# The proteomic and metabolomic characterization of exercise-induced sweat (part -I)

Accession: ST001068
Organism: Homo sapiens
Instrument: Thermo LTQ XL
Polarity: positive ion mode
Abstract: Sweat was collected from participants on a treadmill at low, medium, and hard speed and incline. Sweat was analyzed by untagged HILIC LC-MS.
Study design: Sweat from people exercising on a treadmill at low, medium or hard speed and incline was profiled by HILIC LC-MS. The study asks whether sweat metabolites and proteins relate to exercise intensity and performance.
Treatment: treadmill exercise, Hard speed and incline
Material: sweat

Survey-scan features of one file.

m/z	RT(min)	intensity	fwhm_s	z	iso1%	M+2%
87.091	13.62	1.3e5	2	-	-	-
122.084	13.66	1.1e5	2	-	-	-
72.081	13.72	1.2e5	2	-	-	-
139.119	13.75	1.2e5	2	-	-	-
86.096	13.78	1.1e5	1	-	-	-
90.091	13.80	1.1e5	1	-	-	-
83.060	13.81	1.3e5	4	-	-	-
87.092	13.83	1.2e5	5	-	-	-
90.091	13.86	1.2e5	3	-	-	-
186.859	13.92	1.3e5	1	-	-	-
86.096	13.97	1.3e5	4	-	-	-
122.084	14.03	1.0e5	3	-	-	-
86.096	14.07	1.1e5	2	-	-	-
139.118	14.10	1.1e5	2	-	-	-
90.091	14.19	1.3e5	2	-	-	-
75.100	14.19	1.2e5	1	-	-	-
73.076	14.22	1.1e5	1	-	-	-
87.092	14.25	1.0e5	2	-	-	-
86.096	14.46	1.3e5	3	-	-	-
86.096	14.51	1.2e5	3	-	-	-
75.100	14.51	1.1e5	2	-	-	-
83.060	14.53	1.2e5	4	-	-	-
139.118	14.54	1.3e5	2	-	-	-
70.065	14.54	1.2e5	2	-	-	-
217.105	14.63	1.2e5	2	-	-	-
83.060	14.72	8.4e4	1	-	-	-
75.100	14.77	1.2e5	3	-	-	-
83.060	14.78	1.1e5	3	-	-	-
86.096	14.78	1.3e5	1	-	-	-
217.103	14.78	1.1e5	2	-	-	-
186.885	14.88	1.1e5	1	-	-	-
75.100	14.91	1.3e5	1	-	-	-
76.039	15.02	9.1e4	2	-	-	-
75.100	15.05	1.2e5	2	-	-	-
75.100	15.12	8.6e4	1	-	-	-
73.076	15.14	9.3e4	2	-	-	-
73.076	15.23	1.0e5	1	-	-	-
75.100	15.33	1.2e5	4	-	-	-
83.060	15.37	1.2e5	1	-	-	-
186.883	15.44	1.3e5	2	-	-	-
72.080	15.44	1.0e5	2	-	-	-
217.104	15.46	1.3e5	3	-	-	-
75.100	15.46	1.1e5	1	-	-	-
195.122	15.50	1.2e5	2	-	-	-
73.076	15.50	1.2e5	4	-	-	-
217.104	15.53	1.1e5	3	-	-	-
83.060	15.54	1.3e5	3	-	-	-
195.122	15.56	1.3e5	2	-	-	-
75.100	15.58	8.3e4	1	-	-	-
195.122	15.59	1.3e5	8	-	-	-
73.076	15.59	8.8e4	2	-	-	-
186.873	15.60	1.3e5	1	-	-	-
217.104	15.60	1.3e5	1	-	-	-
83.060	15.64	1.3e5	4	-	-	-
86.096	15.71	1.2e5	2	-	-	-
72.081	15.73	8.8e4	2	-	-	-
217.105	15.77	1.1e5	2	-	-	-
186.875	15.80	1.3e5	2	-	-	-
73.076	15.83	1.0e5	2	-	-	-
86.096	15.89	1.0e5	2	-	-	-
195.122	16.08	1.2e5	1	-	-	-
217.105	16.09	1.2e5	2	-	-	-
72.080	16.13	1.1e5	1	-	-	-
195.122	16.15	1.3e5	5	-	-	-
83.060	16.20	8.8e4	2	-	-	-
72.080	16.28	7.8e4	1	-	-	-
186.891	16.30	1.2e5	2	-	-	-
86.096	16.40	1.1e5	2	-	-	-
74.060	16.45	1.3e5	14	-	-	-
195.123	16.47	1.2e5	2	-	-	-
87.091	16.50	1.1e5	2	-	-	-
86.096	16.53	1.1e5	2	-	-	-
409.155	16.57	1.0e5	2	-	-	-
195.123	16.57	1.2e5	4	-	-	-
186.892	16.58	1.2e5	1	-	-	-
73.076	16.61	8.3e4	2	-	-	-
86.096	16.66	1.0e5	4	-	-	-
186.859	16.70	1.3e5	1	-	-	-
186.887	16.78	1.3e5	2	-	-	-
74.060	16.79	1.3e5	3	-	-	-
83.060	16.82	9.2e4	4	-	-	-
195.122	16.85	1.2e5	2	-	-	-
74.060	16.86	1.2e5	7	-	-	-
83.060	17.04	1.2e5	4	-	-	-
86.096	17.04	8.0e4	1	-	-	-
86.096	17.09	9.9e4	2	-	-	-
124.087	17.13	1.3e5	10	-	-	-
186.889	17.18	1.2e5	2	-	-	-
83.060	17.18	1.2e5	3	-	-	-
186.859	17.20	1.1e5	1	-	-	-
87.091	17.20	1.0e5	4	-	-	-
86.096	17.22	1.3e5	7	-	-	-
186.847	17.23	9.4e4	1	-	-	-
87.091	17.28	1.2e5	3	-	-	-
139.118	17.33	8.6e4	2	-	-	-
87.091	17.35	1.2e5	3	-	-	-
74.060	17.38	1.2e5	5	-	-	-
124.087	17.40	1.2e5	8	-	-	-
86.096	17.43	8.9e4	1	-	-	-
195.122	17.44	1.3e5	7	-	-	-
73.076	17.50	1.2e5	2	-	-	-
87.091	17.53	1.2e5	1	-	-	-
124.086	17.53	1.2e5	7	-	-	-
73.075	17.54	8.7e4	2	-	-	-
124.087	17.66	1.2e5	2	-	-	-
217.105	17.69	1.2e5	1	-	-	-
86.096	17.70	1.1e5	2	-	-	-
124.087	17.74	1.3e5	6	-	-	-
86.096	17.75	1.2e5	1	-	-	-
186.883	17.87	1.3e5	1	-	-	-
86.096	17.87	1.0e5	3	-	-	-
72.081	17.88	9.9e4	1	-	-	-
87.091	17.97	1.1e5	2	-	-	-
124.087	18.02	1.3e5	2	-	-	-
124.087	18.13	1.0e5	1	-	-	-
83.060	18.21	7.3e4	2	-	-	-
195.122	18.21	1.2e5	1	-	-	-
124.087	18.22	1.2e5	10	-	-	-
73.076	18.24	1.1e5	3	-	-	-
195.122	18.26	1.2e5	3	-	-	-
195.123	18.34	1.1e5	3	-	-	-
186.889	18.36	1.1e5	1	-	-	-
195.122	18.40	9.5e4	2	-	-	-
124.087	18.43	1.1e5	2	-	-	-
86.096	18.44	9.0e4	1	-	-	-
195.123	18.47	1.0e5	2	-	-	-
124.086	18.48	1.2e5	6	-	-	-
73.076	18.48	1.1e5	3	-	-	-
87.091	18.50	1.1e5	2	-	-	-
87.091	18.53	1.1e5	5	-	-	-
195.122	18.55	1.3e5	1	-	-	-
83.060	18.55	9.6e4	2	-	-	-
195.121	18.60	1.0e5	1	-	-	-
409.148	18.61	1.0e5	1	-	-	-
124.086	18.62	1.2e5	5	-	-	-
73.076	18.65	1.2e5	1	-	-	-
195.123	18.84	1.3e5	7	-	-	-
124.087	18.84	1.2e5	3	-	-	-
186.884	18.87	1.3e5	2	-	-	-
124.087	18.89	1.3e5	3	-	-	-
195.123	18.90	1.1e5	2	-	-	-
72.080	18.90	1.1e5	2	-	-	-
186.881	18.97	1.3e5	1	-	-	-
124.087	18.97	1.1e5	4	-	-	-
72.081	18.98	1.0e5	2	-	-	-
86.096	19.03	1.3e5	3	-	-	-
74.060	19.07	1.3e5	4	-	-	-
124.087	19.10	1.1e5	7	-	-	-
195.122	19.12	9.9e4	1	-	-	-
83.060	19.13	1.1e5	2	-	-	-
217.105	19.14	1.3e5	1	-	-	-
195.123	19.17	1.1e5	2	-	-	-
75.100	19.20	8.5e4	2	-	-	-
83.060	19.24	1.1e5	2	-	-	-
87.091	19.25	9.1e4	1	-	-	-
195.122	19.27	1.3e5	3	-	-	-
124.087	19.29	1.1e5	3	-	-	-
74.060	19.33	1.2e5	4	-	-	-
195.122	19.36	1.1e5	2	-	-	-
83.060	19.38	9.4e4	1	-	-	-
74.060	19.40	1.1e5	2	-	-	-
72.080	19.44	8.2e4	1	-	-	-
86.096	19.50	9.7e4	3	-	-	-
73.076	19.52	9.1e4	1	-	-	-
124.086	19.53	1.2e5	4	-	-	-
87.091	19.54	1.1e5	4	-	-	-
195.122	19.60	1.2e5	3	-	-	-
87.092	19.61	1.2e5	5	-	-	-
217.104	19.65	9.2e4	2	-	-	-
186.847	19.66	9.7e4	1	-	-	-
409.150	19.68	9.5e4	1	-	-	-
124.087	19.69	1.3e5	1	-	-	-
87.092	19.69	1.2e5	3	-	-	-
124.086	19.73	1.1e5	1	-	-	-
217.105	19.73	9.4e4	2	-	-	-
73.076	19.77	8.0e4	1	-	-	-
73.076	19.81	9.4e4	2	-	-	-
83.060	19.81	8.9e4	2	-	-	-
195.122	19.83	1.2e5	2	-	-	-
87.091	19.86	1.2e5	5	-	-	-
124.086	19.90	1.2e5	3	-	-	-
73.076	19.90	1.2e5	2	-	-	-
83.060	19.90	1.1e5	2	-	-	-
87.092	19.99	1.1e5	4	-	-	-
124.087	20.02	1.1e5	5	-	-	-
195.123	20.05	1.2e5	1	-	-	-
73.076	20.12	1.0e5	2	-	-	-
217.104	20.18	1.1e5	1	-	-	-
195.123	20.19	1.0e5	1	-	-	-
87.092	20.20	1.2e5	4	-	-	-
409.153	20.21	1.1e5	1	-	-	-
86.096	20.22	9.6e4	2	-	-	-
186.861	20.28	1.3e5	1	-	-	-
73.076	20.28	1.2e5	1	-	-	-
73.076	20.35	9.4e4	3	-	-	-
195.122	20.36	9.7e4	1	-	-	-
72.080	20.46	7.1e4	1	-	-	-
83.060	20.49	9.6e4	2	-	-	-
124.087	20.49	1.3e5	12	-	-	-
86.096	20.49	8.3e4	1	-	-	-
